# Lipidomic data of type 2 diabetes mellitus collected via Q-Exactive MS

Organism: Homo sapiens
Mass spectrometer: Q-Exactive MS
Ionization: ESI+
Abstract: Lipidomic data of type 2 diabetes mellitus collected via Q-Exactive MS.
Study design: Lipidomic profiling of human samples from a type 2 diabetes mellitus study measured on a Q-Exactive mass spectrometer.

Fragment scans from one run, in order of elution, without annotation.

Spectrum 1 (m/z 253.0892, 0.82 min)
            ProductMz    Relative intensity
              59.0612                 100.0
              98.9845                   3.5
             108.9269                  24.9
             116.9683                  45.6
             126.9372                   5.3
             132.9629                   6.6
             168.9841                  15.8
             193.0033                   1.8
             195.0361                  46.8
             211.0309                   1.1

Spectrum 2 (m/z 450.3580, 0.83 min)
            ProductMz    Relative intensity
              59.0612                  39.1
              60.0817                 100.0
             116.0254                   6.1
             149.0235                  23.3
             150.0268                   6.5
             323.0239                   5.8

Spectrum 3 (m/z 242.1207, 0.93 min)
            ProductMz    Relative intensity
              98.9760                  15.7
             106.0656                  29.9
             116.1132                   1.8
             116.9863                   2.5
             121.1219                   1.7
             140.0017                   2.3
             181.0264                   2.3
             196.0797                   2.8
             238.8952                   1.6
             242.1204                 100.0

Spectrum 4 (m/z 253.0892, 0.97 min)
            ProductMz    Relative intensity
              59.0613                 100.0
              98.9847                   3.7
             108.9268                  26.0
             116.9683                  41.7
             126.9372                   4.1
             132.9630                   8.7
             150.9553                   2.2
             168.9841                  15.8
             195.0363                  42.6
             211.0302                   1.5

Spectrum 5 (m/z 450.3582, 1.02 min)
            ProductMz    Relative intensity
              59.0612                  52.8
              60.0816                 100.0
             149.0230                  24.5
             286.8592                   5.1
             372.6625                   5.7
             441.8441                   6.2

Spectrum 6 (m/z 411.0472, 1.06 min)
            ProductMz    Relative intensity
              59.0612                  20.9
              78.0020                   2.4
              92.0228                  16.6
             103.0404                   2.9
             122.1558                   2.6
             153.1767                   2.7
             217.0180                 100.0
             223.8224                   3.5
             246.7307                   3.0

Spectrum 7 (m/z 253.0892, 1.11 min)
            ProductMz    Relative intensity
              59.0612                 100.0
              98.9847                   4.1
             108.9270                  25.1
             116.9683                  51.3
             126.9372                   4.2
             132.9633                   7.5
             150.9558                   3.9
             168.9841                  21.2
             193.0036                   3.8
             195.0362                  41.4

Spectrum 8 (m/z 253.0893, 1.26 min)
            ProductMz    Relative intensity
              59.0613                 100.0
              92.0200                   3.6
             108.9270                  24.5
             116.9683                  49.2
             126.9375                   3.5
             132.9630                   8.5
             150.9554                   3.2
             168.9842                  15.9
             193.0025                   3.5
             195.0361                  42.2

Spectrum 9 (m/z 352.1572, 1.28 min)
            ProductMz    Relative intensity
             105.0702                  11.5
             123.0244                  15.3
             138.0714                   9.4
             150.0712                  10.1
             179.0978                  11.6
             191.0985                  11.7
             212.0872                  11.3
             281.1331                  20.4
             324.1509                 100.0
             352.1583                  17.0

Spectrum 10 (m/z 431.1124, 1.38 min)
            ProductMz    Relative intensity
              90.9772                   6.0
              92.0218                  20.6
             116.9682                 100.0
             125.8900                   4.3
             195.0361                  90.6
             237.0824                  62.7
             241.2116                   4.4
             294.0120                   4.6

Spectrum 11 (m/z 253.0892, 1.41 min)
            ProductMz    Relative intensity
              59.0612                 100.0
              98.9847                   1.8
             108.9269                  28.0
             116.9683                  48.9
             126.9368                   5.3
             132.9629                  10.1
             150.9557                   2.5
             168.9840                  16.5
             193.0025                   1.8
             195.0362                  44.9

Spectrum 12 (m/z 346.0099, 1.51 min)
            ProductMz    Relative intensity
              70.0658                  19.4
             112.0997                 100.0
             158.0141                   6.3
             172.0291                  19.8
             186.0452                   6.6
             212.0241                  14.8
             217.0277                  30.1
             258.0287                  41.7
             302.0196                  93.9
             346.0088                  42.8

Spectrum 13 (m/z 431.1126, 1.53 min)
            ProductMz    Relative intensity
             116.9683                 100.0
             134.9786                   5.4
             152.9891                   4.4
             154.9887                   3.2
             195.0361                  78.4
             237.0827                  81.5
             272.2197                   3.6
             286.7885                   3.6
             310.0796                   3.4

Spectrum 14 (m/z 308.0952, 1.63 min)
            ProductMz    Relative intensity
              58.0659                   1.5
              80.9485                   1.3
             114.0665                  19.4
             116.9683                  66.8
             134.9786                   2.9
             152.9896                   2.3
             195.0362                 100.0
             196.0398                   2.7
             198.0313                   1.8

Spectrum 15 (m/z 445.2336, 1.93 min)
            ProductMz    Relative intensity
              59.0612                 100.0
              60.0816                  19.8
              69.0343                   1.0
              92.0216                   1.2
             105.0703                  13.6
             120.0809                   3.1
             121.0651                   4.0
             178.0861                   1.7
             180.1013                   1.7
             387.1801                   3.7

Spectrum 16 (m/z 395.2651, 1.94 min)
            ProductMz    Relative intensity
              57.0707                   9.3
              58.0660                   9.0
              59.0612                   4.9
             234.1235                   4.6
             235.1074                   3.4
             318.1813                  51.7
             319.1845                   3.9
             350.2072                 100.0
             351.2105                   8.4
             395.2678                  16.9

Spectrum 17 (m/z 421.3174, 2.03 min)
            ProductMz    Relative intensity
              57.0707                   3.5
             209.1285                   3.8
             275.1756                   1.8
             292.2025                   4.1
             293.1849                   4.2
             302.1863                   8.5
             376.2594                 100.0
             377.2620                  11.0
             394.2702                   2.1
             421.3171                  24.6

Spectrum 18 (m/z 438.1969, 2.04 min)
            ProductMz    Relative intensity
              57.0707                   5.4
             209.1284                   2.9
             293.2104                   3.2
             294.1874                   3.4
             302.1862                   3.3
             303.1895                   8.4
             376.2594                  15.3
             377.2625                 100.0
             378.2653                  25.0
             438.1968                  47.9

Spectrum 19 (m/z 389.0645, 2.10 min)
            ProductMz    Relative intensity
             105.0704                   6.4
             106.0735                   4.7
             116.9683                  86.6
             159.0210                   4.0
             175.0154                  10.2
             176.0191                   5.2
             195.0362                 100.0
             215.0830                   3.7
             332.1339                  13.1
             371.0547                   4.0

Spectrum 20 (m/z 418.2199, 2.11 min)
            ProductMz    Relative intensity
              91.0547                   2.9
              92.0580                   1.5
             107.0858                   2.5
             108.0891                   1.4
             119.0857                 100.0
             120.0890                  68.3
             121.0923                  18.6
             133.0649                   1.5
             135.0804                   3.1
             136.0838                   2.5

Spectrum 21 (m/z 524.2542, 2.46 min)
            ProductMz    Relative intensity
              83.0498                  10.9
             117.0103                   9.6
             165.0311                  11.4
             175.0154                  13.9
             331.1305                  33.2
             377.0913                  10.3
             387.1927                  14.3
             395.1017                  22.5
             433.1543                  11.9
             451.1647                 100.0

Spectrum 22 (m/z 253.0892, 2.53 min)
            ProductMz    Relative intensity
              59.0612                 100.0
              92.0241                   8.6
             108.9269                  30.3
             116.9683                  50.4
             132.9626                   9.2
             133.0647                   6.9
             134.0683                  10.1
             168.9842                  15.9
             195.0362                  46.2
             197.1173                   7.1

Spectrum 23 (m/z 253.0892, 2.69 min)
            ProductMz    Relative intensity
              59.0612                 100.0
              92.0200                   2.4
             108.9269                  25.5
             116.9683                  41.2
             126.9370                   4.7
             132.9631                   8.7
             150.9559                   2.3
             168.9840                  17.7
             193.0027                   2.3
             195.0362                  45.2

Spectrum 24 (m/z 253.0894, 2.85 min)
            ProductMz    Relative intensity
              59.0613                 100.0
              92.0241                   3.2
             108.9270                  24.5
             109.1018                   2.4
             116.9684                  54.2
             126.9373                   5.4
             132.9630                   7.7
             150.9557                   4.3
             168.9840                  16.1
             195.0364                  41.8

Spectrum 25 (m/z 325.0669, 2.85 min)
            ProductMz    Relative intensity
             154.0233                  35.6
             157.0228                  30.7
             184.0525                  13.3
             185.0179                  26.6
             186.0494                  92.0
             187.0529                  16.6
             212.0473                  13.2
             214.0443                 100.0
             215.0477                  21.9
             325.0663                  24.5

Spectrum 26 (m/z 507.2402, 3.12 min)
            ProductMz    Relative intensity
              59.0612                 100.0
              60.0816                   3.3
              83.0498                   2.6
              92.0205                   8.8
             104.1075                   2.8
             105.0704                  28.8
             117.0104                   7.8
             184.0738                  10.2
             243.0175                   3.3
             449.1848                   8.6

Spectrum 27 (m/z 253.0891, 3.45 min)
            ProductMz    Relative intensity
              59.0613                 100.0
              92.0239                   2.0
              95.0860                   2.0
             108.9269                  22.5
             116.9683                  47.6
             126.9375                   3.8
             132.9630                   6.3
             150.9557                   3.8
             168.9840                  15.3
             195.0363                  43.8

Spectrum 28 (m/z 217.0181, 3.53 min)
            ProductMz    Relative intensity
              86.0971                   5.5
              92.0209                  11.4
              98.0969                   6.9
             130.0326                   5.6
             170.1174                   5.5
             173.0815                   3.3
             217.0182                 100.0

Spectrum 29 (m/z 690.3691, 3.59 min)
            ProductMz    Relative intensity
              59.0500                   2.1
              60.0817                   2.4
              86.0971                  12.4
              89.0603                   2.3
             104.1075                   4.1
             125.0001                   6.0
             184.0734                 100.0
             478.3265                   1.9
             496.3403                  29.8
             497.3434                   3.1

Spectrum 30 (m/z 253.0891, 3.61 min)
            ProductMz    Relative intensity
              59.0612                 100.0
              95.0859                   4.4
             108.9270                  28.5
             116.9683                  49.0
             126.9375                   4.6
             132.9633                   6.5
             150.9558                   4.4
             168.9842                  21.0
             193.0025                   4.4
             195.0362                  42.0

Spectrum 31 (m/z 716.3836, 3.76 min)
            ProductMz    Relative intensity
              59.0500                   3.5
              60.0816                   2.6
              86.0971                  13.2
              89.0605                   3.8
             104.1074                   3.2
             125.0000                   7.0
             184.0735                 100.0
             185.0767                   1.9
             522.3558                  25.7
             523.3572                   2.8

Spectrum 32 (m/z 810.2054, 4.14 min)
            ProductMz    Relative intensity
              61.9072                   2.2
             156.1376                   1.3
             498.1504                  13.5
             499.1529                   1.9
             557.1638                  39.6
             558.1665                   5.8
             615.1763                   2.3
             616.1769                 100.0
             617.1797                  14.5
             810.2059                   4.5

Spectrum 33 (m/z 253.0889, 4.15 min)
            ProductMz    Relative intensity
              59.0612                 100.0
              92.0204                   3.8
              95.0861                   9.4
             108.9269                  31.8
             116.9683                  53.2
             126.9373                   4.1
             132.9632                  11.8
             168.9841                  26.3
             193.0031                   6.8
             195.0363                  42.1

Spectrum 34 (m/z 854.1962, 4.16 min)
            ProductMz    Relative intensity
             217.0180                 100.0
             218.0217                   7.7
             511.1583                   9.7
             558.1667                   9.1
             559.1442                   7.4
             614.1616                  25.8
             617.1800                  22.2
             618.1802                   8.7
             659.2883                  23.0
             660.2870                  15.4

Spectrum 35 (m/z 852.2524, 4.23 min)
            ProductMz    Relative intensity
             156.1386                   2.2
             217.0182                  11.2
             498.1501                  13.6
             499.1517                   1.8
             557.1635                  44.7
             558.1667                   5.0
             616.1766                 100.0
             617.1804                  12.3
             659.2873                   4.0
             852.2513                   7.1

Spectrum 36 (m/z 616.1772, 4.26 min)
            ProductMz    Relative intensity
              61.9043                   0.6
              61.9077                   2.0
             483.1270                   0.6
             498.1503                  27.8
             499.1530                   3.6
             543.1503                   0.6
             556.1661                   0.5
             557.1636                  43.4
             558.1684                   5.2
             616.1768                 100.0

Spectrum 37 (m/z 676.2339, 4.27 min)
            ProductMz    Relative intensity
              59.0500                   1.8
              89.0602                   2.2
             104.1073                   2.4
             498.1509                  19.5
             499.1551                   4.1
             557.1638                  39.8
             558.1664                   9.1
             615.1818                   2.2
             616.1768                 100.0
             617.1801                  21.0

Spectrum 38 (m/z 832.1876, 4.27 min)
            ProductMz    Relative intensity
              59.0499                   5.9
              89.0604                   4.2
             116.9683                  77.3
             195.0362                 100.0
             196.0401                   6.4
             498.1501                   3.7
             521.1404                  22.7
             594.1672                   8.6
             656.1708                  12.0
             832.1881                  19.9

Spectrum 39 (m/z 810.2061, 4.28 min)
            ProductMz    Relative intensity
              61.9072                   2.2
             498.1502                  11.3
             499.1530                   1.7
             557.1634                  40.6
             558.1669                   5.7
             615.1810                   1.7
             616.1765                 100.0
             617.1796                  16.2
             810.2046                   4.0

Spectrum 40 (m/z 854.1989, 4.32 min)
            ProductMz    Relative intensity
             511.1582                  28.7
             558.1661                  44.3
             559.1505                  21.7
             570.1727                  17.8
             614.1600                  83.2
             615.1616                  16.1
             616.1761                  27.3
             617.1799                 100.0
             618.1823                  36.9
             660.1649                  12.7

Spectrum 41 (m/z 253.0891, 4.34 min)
            ProductMz    Relative intensity
              59.0612                 100.0
             108.9268                  30.6
             116.9683                  52.2
             126.9373                   5.8
             132.9627                   8.4
             150.9554                   4.2
             168.9841                  19.4
             193.0029                   3.7
             195.0362                  44.3
             212.2380                   7.4

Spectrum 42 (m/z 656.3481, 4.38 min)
            ProductMz    Relative intensity
              83.0498                  27.7
             117.0102                  23.6
             175.0154                  36.3
             181.0260                  22.7
             331.1303                  69.5
             377.0913                  24.2
             387.1930                  26.3
             433.1537                  50.7
             616.1768                  52.9
             639.3207                 100.0

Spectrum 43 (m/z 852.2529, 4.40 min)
            ProductMz    Relative intensity
              89.0603                   1.7
              92.0235                   2.3
             498.1504                  13.1
             557.1637                  39.3
             558.1658                   5.6
             612.1644                   2.1
             615.1804                   1.7
             616.1769                 100.0
             617.1790                  11.2
             852.2520                   5.7

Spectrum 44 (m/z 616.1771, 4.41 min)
            ProductMz    Relative intensity
              61.9043                   0.6
              61.9077                   2.2
             497.1436                   2.1
             498.1501                  28.5
             499.1515                   3.3
             557.1634                  45.9
             558.1667                   7.2
             616.1766                 100.0

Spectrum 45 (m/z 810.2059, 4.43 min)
            ProductMz    Relative intensity
              61.9078                   1.6
             498.1500                  10.9
             499.1535                   1.5
             557.1637                  35.0
             558.1661                   4.5
             615.1810                   1.7
             616.1768                 100.0
             617.1798                  13.5
             810.2056                   4.1

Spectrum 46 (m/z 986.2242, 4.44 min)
            ProductMz    Relative intensity
             497.1407                   9.5
             511.1602                  16.3
             539.1519                  16.5
             557.1656                  20.2
             570.1708                  14.9
             598.1665                  96.9
             599.1700                  17.0
             616.1783                  26.1
             792.1953                 100.0
             793.2002                  23.2

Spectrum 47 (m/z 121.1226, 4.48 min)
            ProductMz    Relative intensity
              53.0031                 100.0
              59.0500                  85.5
              60.0533                  95.6
              65.0397                  45.0
              79.0549                  53.0
              92.0229                  98.9
              93.0452                  82.1
              93.0705                  80.7
              95.0494                  45.0
             104.0713                  62.5

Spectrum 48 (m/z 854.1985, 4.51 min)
            ProductMz    Relative intensity
             511.1581                  31.8
             558.1661                  41.4
             559.1508                  23.5
             570.1744                  20.4
             614.1609                  84.6
             615.1583                  17.9
             616.1755                  22.6
             617.1790                 100.0
             618.1821                  38.8
             660.1663                  18.7

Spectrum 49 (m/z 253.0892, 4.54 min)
            ProductMz    Relative intensity
              59.0612                 100.0
              98.9846                   3.1
             108.9269                  24.6
             116.9682                  44.3
             126.9373                   6.3
             132.9630                  10.0
             150.9557                   3.2
             168.9839                  16.5
             193.0028                   3.8
             195.0362                  38.7

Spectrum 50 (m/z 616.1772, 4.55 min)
            ProductMz    Relative intensity
              61.9043                   0.7
              61.9077                   2.0
             483.1250                   0.6
             497.1399                   1.9
             498.1501                  24.8
             499.1542                   4.0
             557.1639                  44.5
             557.2514                   0.9
             558.1646                   5.2
             616.1769                 100.0

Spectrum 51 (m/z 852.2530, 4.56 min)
            ProductMz    Relative intensity
              89.0602                   1.4
              92.0218                   1.6
             498.1505                  11.9
             557.1644                  38.1
             558.1698                   5.5
             612.1555                   1.3
             616.1769                 100.0
             616.2600                   1.4
             617.1785                  12.3
             852.2465                   7.1

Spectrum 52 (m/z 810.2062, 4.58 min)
            ProductMz    Relative intensity
              61.9077                   1.7
              92.0216                   1.3
             498.1499                  13.6
             499.1544                   1.5
             557.1636                  40.1
             558.1657                   5.3
             615.1807                   2.3
             616.1768                 100.0
             617.1792                  13.2
             810.2073                   4.4

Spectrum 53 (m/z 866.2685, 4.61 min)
            ProductMz    Relative intensity
              70.0222                   4.5
              92.0238                   3.7
             498.1497                  11.8
             499.1564                   2.8
             557.1633                  18.5
             571.1802                  16.6
             572.1837                   2.8
             630.1925                 100.0
             631.1952                  14.5
             866.2670                   6.5

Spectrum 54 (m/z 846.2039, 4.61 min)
            ProductMz    Relative intensity
              59.0500                   7.6
             184.0735                   8.8
             513.1736                   6.7
             521.1397                   7.1
             593.1621                  20.9
             607.1733                  29.2
             608.1848                 100.0
             609.1848                  16.5
             670.1833                  33.9
             846.2029                  82.8

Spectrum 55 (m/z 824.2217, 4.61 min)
            ProductMz    Relative intensity
              70.0222                   4.6
             498.1500                  14.0
             499.1562                   3.1
             557.1635                  21.1
             558.1655                   2.9
             571.1793                  17.6
             572.1812                   2.2
             630.1921                 100.0
             631.1954                  15.4
             824.2200                   4.8

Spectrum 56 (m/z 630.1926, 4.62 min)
            ProductMz    Relative intensity
              70.0222                   4.5
             100.1126                   1.9
             497.1451                   2.3
             498.1504                  30.0
             499.1560                   6.2
             557.1636                  25.0
             558.1644                   4.1
             571.1793                  22.7
             572.1824                   3.6
             630.1924                 100.0

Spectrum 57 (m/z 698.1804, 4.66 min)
            ProductMz    Relative intensity
              59.0613                   3.6
             504.2688                   4.7
             593.1652                   5.3
             603.2613                   3.7
             607.1770                  10.0
             608.1873                  35.9
             630.1882                  10.8
             652.1745                   5.6
             670.1855                 100.0
             671.1836                  17.6

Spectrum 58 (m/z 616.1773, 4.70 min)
            ProductMz    Relative intensity
              61.9076                   2.2
             146.9821                   1.1
             195.0368                   1.3
             497.1525                   1.0
             498.1503                  27.1
             499.1554                   3.8
             547.3560                   2.8
             557.1638                  47.7
             558.1679                   5.4
             616.1768                 100.0

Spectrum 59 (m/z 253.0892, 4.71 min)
            ProductMz    Relative intensity
              59.0612                 100.0
              92.0218                   7.8
             108.9269                  33.0
             116.9683                  56.5
             126.9372                   4.8
             132.9632                   8.5
             150.9555                   6.5
             168.9840                  23.8
             193.0026                   4.5
             195.0362                  49.6

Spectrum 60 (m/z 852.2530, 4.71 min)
            ProductMz    Relative intensity
              92.0227                   3.2
             184.0746                   1.9
             217.0172                   3.0
             498.1525                  17.7
             557.1628                  49.8
             558.1644                   6.2
             612.1672                   2.4
             616.1767                 100.0
             617.1814                  16.8
             852.2423                   6.7

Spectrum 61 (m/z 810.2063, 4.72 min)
            ProductMz    Relative intensity
              61.9078                   1.6
              92.0231                   1.5
             184.0734                   2.9
             498.1506                  12.7
             557.1636                  38.0
             558.1668                   4.8
             615.1811                   1.6
             616.1768                 100.0
             617.1797                  15.4
             810.2089                   4.5

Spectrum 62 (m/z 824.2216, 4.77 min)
            ProductMz    Relative intensity
              70.0222                   4.7
             498.1504                  14.5
             499.1555                   3.1
             557.1639                  20.2
             558.1674                   3.6
             571.1797                  16.9
             572.1810                   2.4
             630.1924                 100.0
             631.1957                  15.7
             824.2225                   4.8

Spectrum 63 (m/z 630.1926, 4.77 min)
            ProductMz    Relative intensity
              70.0223                   4.4
             100.1126                   3.0
             497.1432                   2.8
             498.1503                  31.4
             499.1558                   8.0
             557.1635                  23.6
             558.1680                   4.0
             571.1794                  21.1
             572.1841                   3.5
             630.1924                 100.0

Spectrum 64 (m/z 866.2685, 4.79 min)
            ProductMz    Relative intensity
              70.0221                   4.0
              92.0221                   5.2
             498.1505                  14.6
             557.1622                  20.9
             571.1791                  16.9
             572.1782                   2.4
             630.0859                   2.5
             630.1927                 100.0
             631.1962                  13.2
             866.2643                   2.8

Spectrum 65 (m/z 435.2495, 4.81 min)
            ProductMz    Relative intensity
              71.0863                   1.9
              81.0708                   2.9
             170.0425                   5.2
             360.3233                   7.3
             396.2719                 100.0
             397.2753                  48.4
             398.2787                  15.2
             399.2806                   1.8
             417.3347                   3.7
             435.2500                  96.1

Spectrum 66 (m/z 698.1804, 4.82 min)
            ProductMz    Relative intensity
              59.0613                   4.1
              60.0814                   6.0
             116.9686                   4.4
             195.0368                   6.0
             607.1789                   8.2
             608.1833                  37.0
             617.3153                   4.3
             649.1901                   4.4
             670.1839                 100.0
             671.1846                  15.9

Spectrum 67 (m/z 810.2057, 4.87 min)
            ProductMz    Relative intensity
              86.0971                   1.8
             104.1075                   2.6
             184.0733                   5.6
             498.1508                  12.0
             557.1635                  39.6
             558.1669                   6.0
             615.1847                   2.3
             616.1769                 100.0
             617.1792                  15.8
             810.2026                   4.6

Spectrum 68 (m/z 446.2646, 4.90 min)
            ProductMz    Relative intensity
              69.0706                   0.8
              92.0220                   2.0
             149.0236                   4.9
             165.0909                   4.8
             170.0424                   7.6
             378.2609                   7.1
             392.2776                   2.0
             410.2877                  35.7
             411.2871                   3.2
             446.2645                 100.0

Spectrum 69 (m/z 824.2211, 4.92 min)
            ProductMz    Relative intensity
              70.0222                   4.7
             498.1490                  13.2
             499.1535                   3.4
             557.1636                  20.8
             558.1696                   2.9
             571.1794                  17.5
             572.1826                   2.7
             630.1921                 100.0
             631.1959                  16.7
             824.2198                   3.7

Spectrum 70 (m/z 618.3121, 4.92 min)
            ProductMz    Relative intensity
             102.0553                   2.2
             104.1070                   2.4
             116.9683                  58.5
             195.0360                 100.0
             275.1816                   2.3
             302.8091                   2.1
             499.1506                   4.7
             558.1658                   7.8
             559.1671                   2.4

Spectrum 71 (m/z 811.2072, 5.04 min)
            ProductMz    Relative intensity
              86.0969                   2.3
             104.1075                   2.8
             184.0738                   8.6
             498.1499                  15.3
             499.1516                   8.9
             557.1641                  42.6
             558.1666                  25.0
             616.1774                 100.0
             617.1799                  72.6
             618.1817                   7.0

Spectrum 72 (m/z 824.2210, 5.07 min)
            ProductMz    Relative intensity
              70.0222                   4.5
             498.1488                  13.6
             499.1543                   3.8
             557.1636                  17.9
             558.1618                   2.7
             571.1793                  16.1
             572.1823                   2.8
             630.1921                 100.0
             631.1938                  16.9
             824.2156                   3.1

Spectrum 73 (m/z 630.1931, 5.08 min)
            ProductMz    Relative intensity
              70.0221                   3.2
             104.1077                  10.5
             195.0374                   2.6
             331.1035                   7.0
             332.1063                   2.7
             498.1498                  31.0
             499.1517                   3.1
             557.1629                  22.1
             571.1801                  20.7
             630.1925                 100.0

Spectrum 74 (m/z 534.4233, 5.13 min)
            ProductMz    Relative intensity
             102.0553                   2.9
             116.9683                  81.5
             134.9786                   8.4
             152.9889                   4.8
             195.0363                  93.3
             237.0830                 100.0
             238.0870                   4.0
             298.3467                  37.4
             299.3502                   3.7
             339.2506                   3.0

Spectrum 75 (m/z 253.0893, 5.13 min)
            ProductMz    Relative intensity
              59.0612                 100.0
              92.0209                   4.0
             108.9269                  23.1
             116.9683                  48.2
             126.9372                   2.1
             132.9632                   7.8
             150.9560                   2.1
             168.9840                  17.4
             193.0028                   3.8
             195.0361                  48.0

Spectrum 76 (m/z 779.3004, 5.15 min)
            ProductMz    Relative intensity
              92.0200                   4.1
             116.9683                  14.9
             195.0362                  24.1
             271.1442                   6.0
             298.3471                   4.0
             299.1391                 100.0
             300.1424                   5.0
             463.1578                   3.3
             475.1545                   1.6
             585.2706                   3.7

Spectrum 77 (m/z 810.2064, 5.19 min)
            ProductMz    Relative intensity
              92.0238                   3.8
             498.1493                  12.4
             557.1639                  44.5
             558.1647                   5.2
             615.4554                   5.3
             616.1771                 100.0
             616.2574                   1.6
             616.2805                   1.9
             617.1785                  14.8
             810.2100                   6.1

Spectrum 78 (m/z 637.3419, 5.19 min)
            ProductMz    Relative intensity
              57.0707                  15.8
             147.1166                  18.4
             165.0310                 100.0
             217.0183                  13.4
             241.0618                  18.4
             297.1255                  17.6
             337.0237                  11.7
             353.1877                  58.8
             581.2830                  24.1
             637.3442                  91.9

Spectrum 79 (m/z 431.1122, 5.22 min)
            ProductMz    Relative intensity
              60.0816                   6.5
              92.0189                   5.9
             109.1015                   5.3
             116.9683                 100.0
             119.0857                   3.6
             134.9791                   4.2
             152.9899                   4.4
             195.0363                  87.5
             237.0829                  93.5
             413.3429                   5.1

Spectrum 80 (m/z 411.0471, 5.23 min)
            ProductMz    Relative intensity
              92.0239                   1.7
             101.0713                   1.2
             104.0711                  21.4
             128.0820                   2.4
             146.0924                  37.1
             147.0957                   1.3
             217.0180                 100.0
             235.0281                   1.3

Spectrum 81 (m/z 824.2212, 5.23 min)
            ProductMz    Relative intensity
              70.0185                   1.8
              70.0222                   4.6
             184.0737                   2.2
             498.1486                  16.7
             499.1571                   1.9
             557.1637                  25.9
             571.1782                  17.7
             630.1928                 100.0
             630.2919                   1.9
             631.1949                  14.7

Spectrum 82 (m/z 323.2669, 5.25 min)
            ProductMz    Relative intensity
              62.9824                  11.0
              69.0705                   4.8
              83.0222                 100.0
              83.0864                   4.1
              95.0861                   4.3
             123.1164                   2.9
             240.2687                  21.0
             263.2340                  18.5
             283.2738                   4.8
             323.2666                  62.6

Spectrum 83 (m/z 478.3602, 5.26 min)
            ProductMz    Relative intensity
              60.0815                   2.6
              88.0765                   3.4
             116.9682                  60.9
             134.9783                   1.7
             152.9893                   2.2
             195.0361                 100.0
             196.0393                   2.3
             284.3311                  20.8
             285.3350                   2.0
             478.3601                   1.8

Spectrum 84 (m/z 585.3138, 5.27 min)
            ProductMz    Relative intensity
              92.0218                   2.2
             116.9683                  78.2
             134.9785                   3.0
             152.9890                   2.4
             195.0362                 100.0
             196.0393                   2.2
             271.1433                   4.4
             299.1390                  74.8
             300.1417                   5.5
             540.3812                   2.5

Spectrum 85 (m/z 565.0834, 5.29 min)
            ProductMz    Relative intensity
              89.0602                  12.8
             116.9682                  58.4
             133.0860                   5.0
             184.0734                   5.2
             195.0361                 100.0
             268.9490                   7.4
             310.9975                   5.3
             329.0070                   9.2
             371.0542                  69.1
             372.0574                   4.9

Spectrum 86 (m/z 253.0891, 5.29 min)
            ProductMz    Relative intensity
              59.0612                 100.0
              98.9847                   2.1
             108.9268                  30.4
             116.9682                  42.2
             126.9371                   6.0
             132.9634                   8.3
             150.9558                   4.3
             168.9840                  21.7
             193.0031                   3.8
             195.0361                  46.3

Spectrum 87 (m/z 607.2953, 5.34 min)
            ProductMz    Relative intensity
              59.0612                   5.4
              89.0600                  12.9
              92.0232                  10.4
             116.9682                   6.4
             217.0178                 100.0
             218.0215                   5.9
             250.0617                   6.1
             301.1412                   6.0
             413.2661                  76.1
             519.2831                  14.6

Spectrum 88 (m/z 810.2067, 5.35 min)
            ProductMz    Relative intensity
              92.0204                   2.8
             184.0735                   2.0
             498.1487                  13.7
             557.1636                  33.7
             558.1652                   4.9
             615.1810                   2.1
             616.1768                 100.0
             616.2805                   2.3
             617.1787                  16.5
             810.1995                   5.6

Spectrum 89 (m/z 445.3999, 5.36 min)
            ProductMz    Relative intensity
              59.0613                  61.6
              60.0563                   5.6
              60.0816                 100.0
              67.0549                   1.8
              81.0706                   3.5
              95.0860                   2.9
             107.0859                   1.6
             173.1327                   2.4
             228.1949                   2.1
             410.2878                  10.2

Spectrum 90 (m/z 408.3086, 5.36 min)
            ProductMz    Relative intensity
              81.0192                  92.5
              94.0268                  37.2
             150.0891                   9.6
             164.1045                  12.4
             178.1201                  13.6
             206.1515                  11.5
             221.1749                  77.5
             250.1776                 100.0
             266.1726                  30.1
             362.3026                  10.8

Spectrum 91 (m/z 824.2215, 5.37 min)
            ProductMz    Relative intensity
              70.0220                   3.4
              92.0200                   2.3
             184.0734                   8.0
             498.1516                  17.0
             557.1631                  24.4
             558.1652                   3.7
             571.1780                  18.0
             630.1923                 100.0
             630.2797                   2.4
             631.1955                  15.2

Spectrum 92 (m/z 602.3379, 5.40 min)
            ProductMz    Relative intensity
              81.0192                  68.3
              94.0269                  27.1
             217.0181                  96.0
             221.1749                  85.7
             222.1808                  10.0
             250.1777                 100.0
             266.1724                  41.5
             362.3033                  13.6
             406.2924                  11.6
             408.3080                  17.1

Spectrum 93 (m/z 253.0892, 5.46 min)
            ProductMz    Relative intensity
              59.0612                 100.0
              81.0706                   2.6
              95.0859                   2.6
             108.9269                  23.8
             116.9683                  47.7
             126.9373                   4.5
             132.9630                   8.1
             150.9556                   3.6
             168.9837                  13.7
             195.0362                  44.0

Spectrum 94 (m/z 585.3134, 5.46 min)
            ProductMz    Relative intensity
              59.0610                   2.1
              60.0814                   1.9
              92.0241                   1.0
             116.9682                  65.4
             134.9789                   3.0
             152.9891                   1.2
             195.0362                 100.0
             196.0396                   3.0
             299.1390                  20.9

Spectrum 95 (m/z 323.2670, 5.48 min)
            ProductMz    Relative intensity
              55.0550                   3.0
              57.0706                   2.7
              69.0706                   7.5
              83.0223                  42.0
              92.0235                   2.8
              97.1017                   3.1
             240.2684                 100.0
             263.2343                   7.2
             283.2744                  25.5
             323.2673                  21.6

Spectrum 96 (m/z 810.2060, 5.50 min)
            ProductMz    Relative intensity
              92.0204                   2.6
             184.0735                   2.6
             498.1502                  12.7
             557.1635                  40.0
             558.1630                   5.6
             615.1772                   2.1
             616.1770                 100.0
             616.2807                   1.7
             617.1801                  17.1
             810.2030                   6.1

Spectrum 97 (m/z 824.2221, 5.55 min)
            ProductMz    Relative intensity
              70.0218                   3.2
              92.0203                   2.4
             184.0735                   7.3
             498.1519                  13.8
             557.1655                  16.7
             571.1796                  20.6
             630.0862                   2.3
             630.1921                 100.0
             631.1972                  16.4
             824.2161                   7.8

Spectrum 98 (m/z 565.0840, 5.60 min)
            ProductMz    Relative intensity
              89.0603                   9.1
             116.9683                  60.7
             118.9839                   4.8
             133.0860                   3.8
             195.0363                 100.0
             268.9497                   5.5
             310.9983                   5.1
             329.0078                   9.6
             371.0544                  76.9
             372.0598                   4.0

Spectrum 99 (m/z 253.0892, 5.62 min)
            ProductMz    Relative intensity
              59.0612                 100.0
              98.9847                   1.9
             108.9269                  33.6
             116.9684                  47.5
             126.9371                   4.6
             132.9631                   9.0
             168.9841                  22.8
             193.0035                   3.3
             195.0363                  44.4
             211.0316                   2.1

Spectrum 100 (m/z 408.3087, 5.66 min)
            ProductMz    Relative intensity
              81.0191                 100.0
              94.0268                  40.8
             150.0891                  11.9
             164.1045                  13.1
             178.1200                  14.4
             206.1515                  15.1
             221.1748                  77.9
             250.1775                  80.8
             266.1723                  18.3
             362.3032                  10.0

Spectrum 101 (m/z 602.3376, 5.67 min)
            ProductMz    Relative intensity
              81.0191                  47.9
              94.0268                  16.2
             164.1046                   6.4
             184.0734                   7.7
             217.0180                 100.0
             220.1676                   6.8
             221.1748                  56.8
             250.1776                  46.3
             266.1729                  19.3
             362.3021                   9.6

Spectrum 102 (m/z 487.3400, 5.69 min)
            ProductMz    Relative intensity
             100.1143                   6.3
             189.0887                  19.5
             191.1063                   2.4
             207.0998                   3.5
             209.1143                   4.6
             263.1615                   2.9
             303.2292                   5.0
             321.2400                 100.0
             322.2439                   8.5
             487.3348                  30.8

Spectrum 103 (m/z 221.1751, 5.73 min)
            ProductMz    Relative intensity
              81.0192                 100.0
              94.0269                  56.8
              95.0348                   8.7
              98.9758                   8.9
             108.0426                  10.3
             118.9842                   9.0
             136.0733                   8.8
             150.0892                   8.3
             164.1048                  10.0
             178.1209                  13.5

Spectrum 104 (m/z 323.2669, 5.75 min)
            ProductMz    Relative intensity
              62.9825                  14.0
              69.0706                   6.5
              83.0222                 100.0
              83.0861                   2.8
              97.1016                   2.9
             240.2686                  18.4
             263.2339                  16.2
             282.2794                  23.7
             283.2754                   8.2
             323.2663                  53.4

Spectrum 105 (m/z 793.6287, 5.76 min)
            ProductMz    Relative intensity
              81.0191                  77.3
              94.0267                  35.4
             178.1202                   9.9
             184.0732                  30.3
             192.1352                   9.5
             220.1674                   8.7
             221.1749                 100.0
             250.1776                  98.4
             266.1723                  27.0
             408.3079                  11.6

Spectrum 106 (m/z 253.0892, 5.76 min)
            ProductMz    Relative intensity
              59.0612                 100.0
             108.9269                   5.2
             116.9683                  37.8
             168.9843                   2.5
             195.0362                  43.3

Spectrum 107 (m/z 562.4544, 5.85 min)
            ProductMz    Relative intensity
              57.0706                   1.5
              86.0970                   2.7
             104.1075                  12.7
             116.9682                   1.6
             125.0002                   1.3
             184.0734                   2.3
             195.0362                   2.1
             200.2373                   4.9
             368.4251                 100.0
             369.4283                  10.6

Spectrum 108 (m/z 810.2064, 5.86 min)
            ProductMz    Relative intensity
             184.0729                   4.0
             498.1492                  18.6
             557.1633                  41.7
             558.1705                   3.4
             615.4572                  28.8
             616.1766                 100.0
             616.4653                  15.7
             617.1832                  17.8
             617.6077                   2.9
             810.2032                   6.6

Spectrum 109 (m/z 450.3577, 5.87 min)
            ProductMz    Relative intensity
              57.0708                   3.2
              59.0612                  13.5
              60.0816                 100.0
              69.0707                   1.2
              71.0861                   6.0
              81.0707                   1.4
              89.0602                   2.5
              92.0226                   1.5
             149.0232                  20.1
             167.0344                   3.3

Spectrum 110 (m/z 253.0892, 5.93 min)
            ProductMz    Relative intensity
              59.0612                 100.0
              98.9845                   3.7
             108.9269                  29.5
             116.9682                  41.9
             126.9372                   4.7
             132.9630                   6.7
             150.9558                   2.8
             168.9839                  22.9
             193.0021                   3.0
             195.0361                  44.3

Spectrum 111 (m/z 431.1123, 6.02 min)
            ProductMz    Relative intensity
              60.0816                   3.2
              69.0704                   2.3
              92.0185                   2.8
              92.0238                   5.9
             116.9683                 100.0
             134.9789                  12.0
             152.9888                   2.6
             195.0363                  75.6
             237.0829                  82.2
             413.3371                   2.6

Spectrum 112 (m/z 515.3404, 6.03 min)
            ProductMz    Relative intensity
              57.0708                   6.3
              59.0613                 100.0
              60.0817                   8.1
              71.0862                   6.2
              85.1018                   3.9
             101.0601                   3.3
             129.0549                   3.5
             345.1622                   9.0
             401.2242                  21.5
             457.2868                  15.1

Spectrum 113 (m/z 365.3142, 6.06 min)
            ProductMz    Relative intensity
              58.0660                   3.9
              76.9897                   2.5
              83.0221                   3.1
              89.0602                   4.9
              92.0183                   3.4
              92.0233                   7.6
              95.0861                   2.6
             109.1017                   3.1
             116.9679                   2.9
             365.3141                 100.0

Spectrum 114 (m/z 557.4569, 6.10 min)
            ProductMz    Relative intensity
              67.0551                  22.9
              69.0707                  13.7
              81.0705                  35.3
              93.0704                  18.0
              95.0861                  77.9
             107.0859                  16.5
             109.1017                  22.7
             119.0857                  15.0
             121.1015                  21.6
             557.4622                 100.0

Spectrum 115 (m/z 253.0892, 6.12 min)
            ProductMz    Relative intensity
              59.0612                 100.0
              98.9846                   2.1
             108.9269                  24.1
             116.9683                  42.8
             126.9372                   4.9
             132.9629                   7.9
             134.9782                   1.4
             150.9555                   2.8
             168.9840                  19.3
             195.0362                  44.5

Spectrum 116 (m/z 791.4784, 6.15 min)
            ProductMz    Relative intensity
             104.1072                   3.3
             116.9683                   4.0
             184.0734                  16.7
             195.0365                   4.8
             217.0180                   5.0
             275.2612                   2.2
             597.4493                 100.0
             598.4551                  16.2
             718.7181                   2.2
             791.4708                   2.9

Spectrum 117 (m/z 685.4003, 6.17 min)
            ProductMz    Relative intensity
              57.0707                   1.3
              89.0603                   1.3
             116.9684                   1.8
             195.0362                   1.3
             217.0184                   7.8
             268.1412                   4.4
             491.3100                  10.2
             491.3714                 100.0
             492.3140                   1.3
             492.3754                  13.6

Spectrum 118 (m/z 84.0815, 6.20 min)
            ProductMz    Relative intensity
              53.0030                  81.9
              55.0551                 100.0
              59.9798                   6.1
              77.9713                   5.5
              84.0814                  92.4
